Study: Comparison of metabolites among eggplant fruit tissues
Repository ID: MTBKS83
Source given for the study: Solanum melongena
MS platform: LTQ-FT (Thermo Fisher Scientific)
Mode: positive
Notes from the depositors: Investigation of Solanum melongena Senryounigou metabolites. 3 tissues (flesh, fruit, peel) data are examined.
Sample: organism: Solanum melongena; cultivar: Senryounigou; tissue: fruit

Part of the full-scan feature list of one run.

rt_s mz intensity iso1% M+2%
1481 1124.710 1.1e3 - -
1481 377.044 9.8e2 - -
1481 198.185 7.9e2 - -
1481 377.031 7.7e2 - -
1481 1103.576 5.3e2 - -
1481 609.165 5.0e2 - -
1483 1118.856 1.1e3 - -
1483 1123.510 6.4e2 - -
1485 810.395 1.6e3 - -
1485 1123.734 1.2e3 - -
1485 610.311 9.4e2 - -
1485 380.013 9.1e2 - -
1485 117.589 6.4e2 - -
1485 810.987 5.8e2 - -
1485 551.321 4.8e2 - -
1488 304.648 6.3e2 - -
1491 1119.859 7.2e2 - -
1493 1017.396 1.7e3 - -
1493 609.242 1.3e3 - -
1493 1139.561 1.1e3 - -
1493 610.233 7.6e2 - -
1493 1119.601 7.6e2 - -
1496 378.016 2.2e3 - -
1496 541.274 8.4e2 - -
1496 1032.407 8.4e2 - -
1496 811.391 8.3e2 - -
1496 540.626 7.3e2 - -
1496 376.058 5.5e2 - -
1498 794.460 2.9e3 - -
1501 1101.613 2.0e3 - -
1501 1120.784 8.9e2 - -
1503 810.440 2.5e3 - -
1503 266.233 1.2e3 - -
1503 188.017 9.6e2 - -
1503 308.001 8.3e2 - -
1506 376.019 2.3e3 - -
1509 405.203 1.0e3 - -
1509 609.217 4.8e2 - -
1511 780.442 1.4e3 - -
1511 1102.576 9.5e2 - -
